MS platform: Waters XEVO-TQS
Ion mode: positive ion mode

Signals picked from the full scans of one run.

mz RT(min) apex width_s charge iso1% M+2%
776.783 7.53 1.3e8 8 - - -
776.719 7.53 1.3e8 8 - - -
776.655 7.53 1.3e8 8 - - -
776.591 7.53 1.3e8 8 - - -
776.527 7.53 1.3e8 8 - - -
776.463 7.53 1.3e8 8 - - -
776.399 7.53 1.3e8 8 - - -
776.335 7.53 1.3e8 8 - - -
776.271 7.53 1.3e8 8 - - -
776.207 7.53 1.3e8 8 - - -
776.143 7.53 1.3e8 8 - - -
776.079 7.53 1.3e8 8 - - -
776.015 7.53 1.3e8 8 - - -
775.951 7.53 1.3e8 8 - - -
361.459 7.53 1.3e8 169 - - -
359.602 7.53 1.3e8 169 - - -
777.231 7.53 1.3e8 6 - - -
732.609 7.53 1.3e8 8 - - -
732.673 7.53 1.3e8 8 - - -
732.033 7.53 1.3e8 8 - - -
776.847 7.53 1.3e8 8 - - -
732.481 7.53 1.3e8 8 - - -
733.057 7.53 1.3e8 8 - - -
732.737 7.53 1.3e8 8 - - -
732.993 7.53 1.3e8 8 - - -
777.295 7.53 1.3e8 6 - - -
777.359 7.53 1.3e8 6 - - -
733.121 7.53 1.3e8 8 - - -
732.801 7.53 1.3e8 8 - - -
777.423 7.53 1.3e8 6 - - -
732.865 7.53 1.3e8 8 - - -
733.185 7.53 1.3e8 8 - - -
777.487 7.53 1.3e8 6 - - -
733.249 7.53 1.3e8 8 - - -
777.551 7.53 1.2e8 6 - - -
733.313 7.53 1.2e8 6 - - -
775.887 7.53 1.1e8 8 - - -
733.377 7.53 1.1e8 8 - - -
777.615 7.53 1.1e8 6 - - -
731.905 7.53 1.1e8 8 - - -
733.441 7.53 1.0e8 8 - - -
777.679 7.53 9.8e7 6 - - -
732.161 7.56 1.3e8 8 - - -
732.225 7.56 1.3e8 8 - - -
732.353 7.56 1.3e8 8 - - -
358.449 7.63 1.3e8 169 - - -
361.395 7.70 1.3e8 169 - - -
359.538 7.73 1.3e8 169 - - -
360.434 7.77 1.3e8 167 - - -
361.459 7.77 1.3e8 169 - - -
361.523 7.80 1.3e8 165 - - -
359.602 7.80 1.3e8 169 - - -
360.434 7.97 1.3e8 167 - - -
358.449 7.97 1.3e8 169 - - -
361.459 8.07 1.3e8 169 - - -
269.253 8.07 1.1e8 24 - - -
269.061 8.07 1.1e8 24 - - -
269.317 8.07 1.0e8 33 - - -
269.189 8.07 1.0e8 33 - - -
268.997 8.07 9.9e7 24 - - -
269.125 8.07 9.9e7 31 - - -
269.381 8.07 9.8e7 33 - - -
268.933 8.07 8.9e7 24 - - -
268.869 8.07 8.5e7 24 - - -
359.602 8.11 1.3e8 169 - - -
788.947 8.11 8.6e7 88 - - -
361.523 8.14 1.3e8 165 - - -
359.666 8.14 1.3e8 165 - - -
789.139 8.14 8.9e7 94 - - -
269.445 8.14 8.7e7 33 - - -
359.730 8.24 1.3e8 165 - - -
145.469 8.24 8.6e7 12 - - -
361.587 8.28 1.3e8 102 - - -
144.957 8.31 1.3e8 165 - - -
144.573 8.34 1.3e8 131 - - -
144.637 8.34 1.3e8 135 - - -
144.701 8.34 1.3e8 135 - - -
144.765 8.34 1.3e8 135 - - -
144.829 8.34 1.3e8 135 - - -
144.893 8.34 1.3e8 165 - - -
145.021 8.34 1.3e8 135 - - -
145.085 8.34 1.3e8 135 - - -
145.213 8.34 1.3e8 135 - - -
145.149 8.38 1.3e8 135 - - -
848.550 8.38 1.3e8 84 - - -
788.883 8.38 1.0e8 94 - - -
789.011 8.38 1.0e8 86 - - -
832.481 8.38 9.9e7 8 - - -
789.075 8.38 9.9e7 88 - - -
832.224 8.38 9.2e7 10 - - -
789.203 8.38 9.0e7 96 - - -
789.331 8.38 8.9e7 94 - - -
789.395 8.38 8.9e7 86 - - -
789.267 8.38 8.9e7 96 - - -
846.885 8.38 8.5e7 77 - - -
145.277 8.41 1.3e8 131 - - -
788.435 8.41 1.3e8 86 - - -
358.385 8.41 1.3e8 133 - - -
360.050 8.41 1.3e8 163 - - -
359.666 8.41 1.3e8 165 - - -
